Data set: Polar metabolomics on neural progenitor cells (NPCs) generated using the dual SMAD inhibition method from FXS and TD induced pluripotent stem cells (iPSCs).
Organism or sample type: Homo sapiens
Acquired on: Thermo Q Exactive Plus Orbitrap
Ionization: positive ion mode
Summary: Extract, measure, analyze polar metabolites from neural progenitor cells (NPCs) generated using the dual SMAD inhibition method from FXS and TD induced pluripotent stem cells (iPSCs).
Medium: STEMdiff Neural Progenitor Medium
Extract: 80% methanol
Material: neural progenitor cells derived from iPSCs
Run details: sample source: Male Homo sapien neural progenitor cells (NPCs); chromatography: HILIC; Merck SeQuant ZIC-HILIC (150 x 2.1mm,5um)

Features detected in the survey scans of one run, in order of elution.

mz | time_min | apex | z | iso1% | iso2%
575.351 | 2.19 | 5.1e5 | - | - | -
390.733 | 2.19 | 5.0e5 | - | - | -
179.107 | 2.19 | 4.5e5 | - | - | -
454.618 | 2.19 | 4.3e5 | - | - | -
149.060 | 2.19 | 4.2e5 | - | - | -
741.466 | 2.19 | 3.4e5 | - | - | -
229.191 | 2.19 | 3.0e5 | - | - | -
273.169 | 2.19 | 2.9e5 | - | - | -
937.065 | 2.19 | 2.9e5 | - | - | -
785.492 | 2.19 | 2.6e5 | - | - | -
504.319 | 2.19 | 2.3e5 | - | - | -
123.081 | 2.19 | 2.3e5 | - | - | -
438.298 | 2.19 | 1.9e5 | - | - | -
84.495 | 2.21 | 5.5e5 | - | - | -
608.385 | 2.21 | 5.3e5 | - | - | -
551.336 | 2.21 | 4.5e5 | 3 | 76 | -
729.934 | 2.21 | 4.2e5 | 2 | 88 | -
463.283 | 2.21 | 3.6e5 | - | - | -
580.686 | 2.21 | 3.4e5 | 3 | 67 | -
697.441 | 2.21 | 3.4e5 | - | - | -
86.997 | 2.21 | 2.6e5 | - | - | -
89.387 | 2.21 | 2.6e5 | - | - | -
82.161 | 2.21 | 2.4e5 | - | - | -
642.381 | 2.23 | 5.5e5 | - | - | -
86.941 | 2.23 | 4.0e5 | - | - | -
564.360 | 2.23 | 3.3e5 | - | - | -
74.823 | 2.23 | 2.9e5 | - | - | -
72.377 | 2.23 | 2.8e5 | - | - | -
448.608 | 2.23 | 2.7e5 | - | - | -
439.608 | 2.23 | 2.7e5 | - | - | -
79.715 | 2.23 | 2.4e5 | - | - | -
215.128 | 2.26 | 4.5e5 | - | - | -
685.909 | 2.26 | 4.4e5 | 2 | 106 | -
752.450 | 2.26 | 4.0e5 | 3 | 75 | -
730.573 | 2.26 | 3.6e5 | - | - | -
915.054 | 2.26 | 3.5e5 | 2 | 57 | -
177.127 | 2.26 | 3.4e5 | - | - | -
560.327 | 2.26 | 3.2e5 | - | - | -
357.235 | 2.26 | 3.1e5 | - | - | -
738.110 | 2.26 | 3.0e5 | - | - | -
77.269 | 2.26 | 2.8e5 | - | - | -
707.922 | 2.28 | 4.8e5 | 2 | 83 | -
850.018 | 2.28 | 4.3e5 | - | - | -
768.804 | 2.28 | 4.2e5 | 3 | 77 | -
674.749 | 2.28 | 3.6e5 | - | - | -
476.307 | 2.28 | 3.6e5 | - | - | -
733.617 | 2.28 | 2.8e5 | - | - | -
782.137 | 2.28 | 2.5e5 | - | - | -
695.093 | 2.28 | 2.4e5 | - | - | -
767.460 | 2.28 | 2.0e5 | - | - | -
708.759 | 2.28 | 1.6e5 | - | - | -
756.589 | 2.28 | 1.6e5 | - | - | -
813.166 | 2.28 | 1.6e5 | - | - | -
575.842 | 2.30 | 5.6e5 | 2 | 84 | -
509.804 | 2.30 | 5.4e5 | - | - | -
753.794 | 2.30 | 4.9e5 | 3 | 89 | -
531.816 | 2.30 | 4.8e5 | 2 | 87 | -
493.303 | 2.30 | 3.1e5 | - | - | -
432.280 | 2.30 | 3.0e5 | - | - | -
812.830 | 2.30 | 2.6e5 | - | - | -
282.279 | 2.30 | 2.3e5 | - | - | -
180.102 | 2.30 | 2.1e5 | - | - | -
213.112 | 2.30 | 1.7e5 | - | - | -
827.171 | 2.30 | 1.7e5 | - | - | -
724.444 | 2.33 | 4.4e5 | 3 | 109 | -
388.254 | 2.33 | 3.8e5 | - | - | -
783.814 | 2.33 | 3.2e5 | - | - | -
636.395 | 2.33 | 2.2e5 | - | - | -
723.100 | 2.33 | 2.2e5 | - | - | -
695.762 | 2.33 | 2.1e5 | - | - | -
487.790 | 2.33 | 1.8e5 | - | - | -
731.576 | 2.33 | 1.6e5 | - | - | -
797.820 | 2.35 | 3.8e5 | 3 | 82 | -
709.769 | 2.35 | 2.8e5 | 3 | 125 | -
300.290 | 2.38 | 5.3e5 | - | - | -
261.110 | 2.38 | 3.9e5 | - | - | -
739.119 | 2.38 | 3.6e5 | - | - | -
219.113 | 2.38 | 2.7e5 | - | - | -
305.136 | 2.38 | 2.2e5 | - | - | -
133.086 | 2.38 | 2.1e5 | - | - | -
246.139 | 2.38 | 1.9e5 | - | - | -
787.666 | 2.38 | 1.2e5 | - | - | -
754.535 | 2.38 | 1.2e5 | - | - | -
344.228 | 2.40 | 5.2e5 | - | - | -
370.225 | 2.40 | 2.8e5 | - | - | -
212.164 | 2.40 | 2.6e5 | - | - | -
707.596 | 2.40 | 1.1e5 | - | - | -
300.201 | 2.42 | 5.1e5 | - | - | -
122.071 | 2.42 | 4.9e5 | - | - | -
283.175 | 2.42 | 3.1e5 | - | - | -
105.070 | 2.45 | 5.0e5 | - | - | -
281.138 | 2.45 | 4.8e5 | - | - | -
815.693 | 2.45 | 4.3e5 | - | - | -
402.212 | 2.45 | 4.3e5 | - | - | -
342.172 | 2.45 | 4.2e5 | - | - | -
176.107 | 2.45 | 3.7e5 | - | - | -
196.097 | 2.45 | 3.7e5 | - | - | -
192.159 | 2.45 | 3.2e5 | - | - | -
85.029 | 2.45 | 3.1e5 | - | - | -
198.149 | 2.45 | 2.5e5 | - | - | -
403.122 | 2.45 | 2.3e5 | - | - | -
188.092 | 2.45 | 2.2e5 | - | - | -
118.065 | 2.45 | 2.1e5 | - | - | -
132.081 | 2.45 | 2.0e5 | - | - | -
240.142 | 2.45 | 2.0e5 | - | - | -
330.191 | 2.45 | 1.9e5 | - | - | -
448.180 | 2.45 | 1.7e5 | - | - | -
183.102 | 2.45 | 1.2e5 | - | - | -
274.092 | 2.45 | 1.2e5 | - | - | -
186.112 | 2.45 | 1.1e5 | - | - | -
204.123 | 2.47 | 3.0e5 | - | - | -
326.378 | 2.47 | 1.7e5 | - | - | -
229.155 | 2.47 | 1.7e5 | - | - | -
100.051 | 2.49 | 2.1e5 | - | - | -
232.227 | 2.49 | 1.4e5 | - | - | -
725.556 | 2.49 | 9.7e4 | - | - | -
809.586 | 2.52 | 1.5e5 | - | - | -
780.551 | 2.52 | 8.9e4 | - | - | -
835.666 | 2.52 | 7.9e4 | - | - | -
118.123 | 2.54 | 9.0e4 | - | - | -
824.555 | 2.54 | 8.3e4 | - | - | -
388.393 | 2.54 | 7.4e4 | - | - | -
418.352 | 2.57 | 4.6e5 | 1 | 25 | -
190.053 | 2.57 | 1.5e5 | - | - | -
302.305 | 2.61 | 2.5e5 | - | - | -
798.540 | 2.61 | 1.0e5 | - | - | -
154.086 | 2.61 | 8.1e4 | - | - | -
160.116 | 2.61 | 7.5e4 | - | - | -
362.369 | 2.64 | 2.3e5 | - | - | -
231.120 | 2.64 | 1.8e5 | - | - | -
226.084 | 2.64 | 1.7e5 | - | - | -
242.175 | 2.64 | 1.6e5 | - | - | -
172.097 | 2.64 | 9.8e4 | - | - | -
174.112 | 2.64 | 8.4e4 | - | - | -
232.076 | 2.64 | 7.8e4 | - | - | -
131.082 | 2.64 | 7.2e4 | - | - | -
162.058 | 2.66 | 1.7e5 | - | - | -
118.069 | 2.66 | 7.2e4 | - | - | -
488.394 | 2.68 | 1.0e5 | - | - | -
267.145 | 2.68 | 7.0e4 | - | - | -
560.471 | 2.68 | 5.3e4 | - | - | -
502.498 | 2.71 | 2.9e5 | - | - | -
281.116 | 2.71 | 1.9e5 | - | - | -
168.069 | 2.71 | 1.8e5 | - | - | -
76.040 | 2.73 | 1.1e5 | - | - | -
98.097 | 2.73 | 6.1e4 | - | - | -
100.040 | 2.76 | 1.6e5 | - | - | -
171.185 | 2.76 | 1.5e5 | - | - | -
188.176 | 2.76 | 7.8e4 | - | - | -
283.122 | 2.76 | 7.2e4 | - | - | -
189.113 | 2.76 | 5.8e4 | - | - | -
199.108 | 2.76 | 4.7e4 | - | - | -
101.071 | 2.78 | 2.6e5 | - | - | -
83.082 | 2.78 | 1.2e5 | - | - | -
138.091 | 2.78 | 8.7e4 | - | - | -
213.123 | 2.78 | 5.0e4 | - | - | -
100.076 | 2.80 | 3.4e5 | - | - | -
151.096 | 2.80 | 3.3e5 | - | - | -
269.099 | 2.80 | 2.7e5 | 1 | 20 | -
149.074 | 2.80 | 2.1e5 | - | - | -
157.079 | 2.80 | 1.6e5 | - | - | -
157.134 | 2.80 | 1.2e5 | - | - | -
87.400 | 2.80 | 1.0e5 | - | - | -
243.185 | 2.80 | 1.0e5 | - | - | -
409.183 | 2.80 | 9.6e4 | - | - | -
267.180 | 2.80 | 9.3e4 | - | - | -
94.066 | 2.80 | 7.8e4 | - | - | -
101.035 | 2.80 | 6.6e4 | - | - | -
116.062 | 2.80 | 4.8e4 | - | - | -
532.439 | 2.83 | 2.0e5 | - | - | -
89.060 | 2.83 | 7.7e4 | - | - | -
231.207 | 2.85 | 1.8e5 | - | - | -
164.115 | 2.85 | 5.7e4 | - | - | -
168.123 | 2.87 | 1.0e5 | - | - | -
335.341 | 2.87 | 9.9e4 | - | - | -
332.310 | 2.90 | 2.3e5 | 1 | 28 | -
128.082 | 2.90 | 9.5e4 | - | - | -
365.207 | 2.90 | 9.4e4 | - | - | -
83.086 | 2.90 | 6.6e4 | - | - | -
192.102 | 2.90 | 5.8e4 | - | - | -
91.055 | 2.92 | 2.5e5 | - | - | -
380.241 | 2.92 | 1.6e5 | - | - | -
91.052 | 2.92 | 1.2e5 | - | - | -
174.022 | 2.92 | 1.0e5 | - | - | -
180.102 | 2.92 | 9.5e4 | - | - | -
240.268 | 2.92 | 8.7e4 | - | - | -
680.480 | 2.92 | 6.2e4 | - | - | -
172.133 | 2.95 | 1.9e5 | - | - | -
195.088 | 2.95 | 1.8e5 | - | - | -
235.111 | 2.95 | 1.5e5 | - | - | -
133.032 | 2.95 | 9.0e4 | - | - | -
195.005 | 2.95 | 8.6e4 | - | - | -
212.032 | 2.95 | 8.3e4 | - | - | -
344.228 | 2.95 | 7.1e4 | - | - | -
562.844 | 2.95 | 7.0e4 | - | - | -
136.112 | 2.95 | 5.9e4 | - | - | -
327.078 | 2.95 | 5.4e4 | - | - | -
174.058 | 2.97 | 1.7e5 | - | - | -
146.063 | 2.97 | 1.1e5 | - | - | -
305.157 | 2.97 | 6.4e4 | - | - | -
544.457 | 2.99 | 1.1e5 | - | - | -
159.157 | 2.99 | 1.0e5 | - | - | -
105.045 | 2.99 | 5.8e4 | - | - | -
137.082 | 3.02 | 2.2e5 | - | - | -
304.285 | 3.02 | 1.1e5 | - | - | -
586.362 | 3.02 | 9.2e4 | - | - | -
149.071 | 3.02 | 9.1e4 | - | - | -
102.067 | 3.02 | 8.5e4 | - | - | -
126.092 | 3.02 | 7.6e4 | - | - | -
286.238 | 3.02 | 4.9e4 | - | - | -
146.980 | 3.04 | 4.9e5 | - | - | -
89.071 | 3.04 | 1.6e5 | - | - | -
186.222 | 3.04 | 1.1e5 | - | - | -
531.408 | 3.04 | 7.8e4 | - | - | -
717.438 | 3.04 | 6.5e4 | - | - | -
165.113 | 3.06 | 9.9e4 | - | - | -
498.310 | 3.06 | 8.3e4 | - | - | -
212.237 | 3.06 | 7.7e4 | - | - | -
181.108 | 3.06 | 6.9e4 | - | - | -
115.050 | 3.06 | 6.4e4 | - | - | -
264.195 | 3.06 | 6.2e4 | - | - | -
651.399 | 3.06 | 6.2e4 | - | - | -
167.082 | 3.06 | 5.8e4 | - | - | -
76.075 | 3.06 | 5.1e4 | - | - | -
172.146 | 3.06 | 5.0e4 | - | - | -
150.058 | 3.09 | 2.3e5 | - | - | -
133.097 | 3.09 | 6.7e4 | - | - | -
79.463 | 3.09 | 5.8e4 | - | - | -
107.071 | 3.09 | 4.5e4 | - | - | -
355.063 | 3.11 | 3.3e5 | - | - | -
226.180 | 3.11 | 6.3e4 | - | - | -
96.056 | 3.14 | 9.5e4 | - | - | -
85.040 | 3.14 | 9.2e4 | - | - | -
127.050 | 3.14 | 8.4e4 | - | - | -
202.180 | 3.16 | 4.6e5 | 1 | 13 | -
311.164 | 3.16 | 3.1e5 | 1 | 28 | -
79.022 | 3.16 | 2.9e5 | - | - | -
515.413 | 3.16 | 1.1e5 | - | - | -
517.429 | 3.16 | 5.0e4 | - | - | -
124.053 | 3.18 | 6.3e4 | - | - | -
774.636 | 3.18 | 5.3e4 | - | - | -
176.143 | 3.18 | 5.2e4 | - | - | -
153.091 | 3.18 | 5.0e4 | - | - | -
318.279 | 3.21 | 1.6e5 | - | - | -
104.053 | 3.21 | 1.2e5 | - | - | -
96.045 | 3.21 | 9.1e4 | - | - | -
246.139 | 3.21 | 8.4e4 | - | - | -
160.097 | 3.21 | 8.3e4 | - | - | -
190.050 | 3.21 | 8.0e4 | - | - | -
136.076 | 3.21 | 5.9e4 | - | - | -
270.103 | 3.21 | 5.4e4 | - | - | -
113.091 | 3.21 | 5.2e4 | - | - | -
346.310 | 3.23 | 1.4e5 | - | - | -
243.120 | 3.23 | 5.6e4 | - | - | -
142.098 | 3.23 | 5.3e4 | - | - | -
205.108 | 3.23 | 5.1e4 | - | - | -
244.098 | 3.23 | 4.8e4 | - | - | -
242.284 | 3.26 | 2.5e5 | - | - | -
71.074 | 3.26 | 1.7e5 | - | - | -
210.197 | 3.26 | 1.3e5 | - | - | -
134.071 | 3.26 | 1.2e5 | - | - | -
362.211 | 3.26 | 1.1e5 | - | - | -
139.087 | 3.26 | 1.1e5 | - | - | -
188.128 | 3.26 | 8.4e4 | - | - | -
141.077 | 3.26 | 7.1e4 | - | - | -
251.090 | 3.26 | 6.4e4 | - | - | -
117.074 | 3.26 | 5.9e4 | - | - | -
165.102 | 3.26 | 5.0e4 | - | - | -
377.229 | 3.26 | 4.8e4 | - | - | -
213.094 | 3.26 | 4.3e4 | - | - | -
167.093 | 3.28 | 4.5e5 | - | - | -
330.315 | 3.28 | 2.6e5 | - | - | -
348.326 | 3.28 | 2.1e5 | 1 | 27 | -
176.165 | 3.28 | 1.5e5 | - | - | -
302.284 | 3.28 | 1.4e5 | - | - | -
150.103 | 3.28 | 1.3e5 | - | - | -
212.106 | 3.28 | 7.5e4 | - | - | -
187.144 | 3.28 | 7.2e4 | - | - | -
233.078 | 3.28 | 6.9e4 | - | - | -
74.072 | 3.28 | 6.9e4 | - | - | -
167.118 | 3.28 | 6.2e4 | - | - | -
124.112 | 3.28 | 5.6e4 | - | - | -
211.097 | 3.28 | 4.9e4 | - | - | -
93.041 | 3.28 | 4.5e4 | - | - | -
313.176 | 3.30 | 9.1e4 | - | - | -
399.236 | 3.30 | 6.8e4 | - | - | -
106.087 | 3.30 | 4.6e4 | - | - | -
141.051 | 3.33 | 4.1e4 | - | - | -
250.093 | 3.35 | 2.9e5 | - | - | -
124.039 | 3.35 | 7.9e4 | - | - | -
215.139 | 3.35 | 6.1e4 | - | - | -
94.046 | 3.35 | 5.7e4 | - | - | -
286.310 | 3.35 | 5.3e4 | - | - | -
308.091 | 3.35 | 4.3e4 | - | - | -
194.154 | 3.35 | 4.0e4 | - | - | -
113.071 | 3.37 | 4.5e5 | - | - | -
85.077 | 3.37 | 4.2e5 | - | - | -
152.082 | 3.37 | 2.0e5 | - | - | -
170.092 | 3.37 | 1.9e5 | - | - | -
98.080 | 3.37 | 1.3e5 | - | - | -
231.120 | 3.37 | 1.3e5 | - | - | -
126.103 | 3.37 | 1.2e5 | - | - | -
110.060 | 3.37 | 1.0e5 | - | - | -
105.111 | 3.37 | 9.3e4 | - | - | -
227.125 | 3.37 | 8.9e4 | - | - | -
153.102 | 3.37 | 8.8e4 | - | - | -
213.139 | 3.37 | 7.6e4 | - | - | -
331.319 | 3.37 | 6.7e4 | - | - | -
226.123 | 3.37 | 6.4e4 | - | - | -
168.102 | 3.37 | 6.3e4 | - | - | -
277.105 | 3.37 | 6.1e4 | - | - | -
280.096 | 3.37 | 4.9e4 | - | - | -
131.064 | 3.37 | 4.9e4 | - | - | -
171.138 | 3.37 | 4.3e4 | - | - | -
176.038 | 3.40 | 5.1e5 | - | - | -
170.118 | 3.40 | 1.9e5 | - | - | -
163.075 | 3.40 | 1.7e5 | - | - | -
150.066 | 3.40 | 9.8e4 | - | - | -
164.082 | 3.40 | 9.4e4 | - | - | -
285.094 | 3.40 | 6.8e4 | - | - | -
99.075 | 3.40 | 5.7e4 | - | - | -
127.123 | 3.40 | 5.7e4 | - | - | -
327.078 | 3.40 | 5.5e4 | - | - | -
150.027 | 3.40 | 4.9e4 | - | - | -
169.122 | 3.40 | 4.4e4 | - | - | -
193.095 | 3.42 | 8.3e4 | - | - | -
113.060 | 3.42 | 5.9e4 | - | - | -
169.097 | 3.45 | 1.8e5 | - | - | -
143.082 | 3.45 | 1.4e5 | - | - | -
148.097 | 3.45 | 1.3e5 | - | - | -
204.138 | 3.45 | 5.1e4 | - | - | -
174.091 | 3.45 | 5.0e4 | - | - | -
173.165 | 3.45 | 4.4e4 | - | - | -
136.087 | 3.47 | 3.1e5 | - | - | -
157.079 | 3.47 | 1.6e5 | - | - | -
502.498 | 3.47 | 1.2e5 | - | - | -
185.111 | 3.47 | 1.0e5 | - | - | -
221.096 | 3.47 | 7.9e4 | - | - | -
128.144 | 3.47 | 7.8e4 | - | - | -
271.319 | 3.47 | 6.5e4 | - | - | -
105.074 | 3.47 | 5.6e4 | - | - | -
244.098 | 3.47 | 5.4e4 | - | - | -
209.154 | 3.47 | 4.6e4 | - | - | -
114.128 | 3.49 | 9.8e4 | - | - | -
153.066 | 3.49 | 8.8e4 | - | - | -
203.139 | 3.49 | 5.8e4 | - | - | -
124.112 | 3.49 | 5.2e4 | - | - | -
158.118 | 3.49 | 5.2e4 | - | - | -
140.071 | 3.49 | 3.9e4 | - | - | -
213.123 | 3.52 | 4.4e4 | - | - | -
560.471 | 3.54 | 6.2e4 | - | - | -
252.109 | 3.57 | 2.6e5 | - | - | -
142.061 | 3.57 | 6.0e4 | - | - | -
392.287 | 3.57 | 4.4e4 | - | - | -
428.275 | 3.59 | 4.7e4 | - | - | -
145.097 | 3.61 | 1.7e5 | - | - | -
139.050 | 3.61 | 1.6e5 | - | - | -
176.093 | 3.61 | 7.0e4 | - | - | -
73.085 | 3.61 | 4.7e4 | - | - | -
157.170 | 3.64 | 4.5e5 | - | - | -
117.102 | 3.64 | 2.0e5 | - | - | -
121.040 | 3.64 | 1.5e5 | - | - | -
244.154 | 3.64 | 1.0e5 | - | - | -
136.112 | 3.64 | 9.2e4 | - | - | -
170.088 | 3.64 | 7.2e4 | - | - | -
100.022 | 3.64 | 7.1e4 | - | - | -
76.076 | 3.64 | 6.0e4 | - | - | -
404.236 | 3.64 | 5.0e4 | - | - | -
137.065 | 3.64 | 4.1e4 | - | - | -
274.055 | 3.66 | 1.8e5 | - | - | -
134.081 | 3.66 | 1.6e5 | - | - | -
106.087 | 3.66 | 1.2e5 | - | - | -
261.121 | 3.66 | 9.2e4 | - | - | -
280.162 | 3.66 | 8.5e4 | - | - | -
339.264 | 3.66 | 7.8e4 | - | - | -
195.081 | 3.66 | 7.4e4 | - | - | -
416.373 | 3.66 | 6.1e4 | - | - | -
273.058 | 3.66 | 6.0e4 | - | - | -
494.566 | 3.66 | 5.6e4 | - | - | -
147.055 | 3.66 | 5.0e4 | - | - | -
108.081 | 3.66 | 4.9e4 | - | - | -
212.085 | 3.66 | 4.6e4 | - | - | -
150.091 | 3.66 | 4.5e4 | - | - | -
195.138 | 3.66 | 4.3e4 | - | - | -
140.107 | 3.66 | 3.7e4 | - | - | -
124.076 | 3.68 | 1.6e5 | - | - | -
198.112 | 3.68 | 5.8e4 | - | - | -
147.076 | 3.68 | 5.5e4 | - | - | -
182.092 | 3.68 | 5.3e4 | - | - | -
134.060 | 3.71 | 2.9e5 | - | - | -
109.032 | 3.71 | 2.4e5 | - | - | -
338.341 | 3.71 | 8.9e4 | - | - | -
137.107 | 3.71 | 7.5e4 | - | - | -
245.149 | 3.71 | 6.8e4 | - | - | -
168.077 | 3.71 | 6.4e4 | - | - | -
111.044 | 3.71 | 6.4e4 | - | - | -
176.143 | 3.71 | 5.8e4 | - | - | -
196.078 | 3.73 | 2.6e5 | - | - | -
137.046 | 3.73 | 1.2e5 | - | - | -
522.597 | 3.73 | 1.0e5 | - | - | -
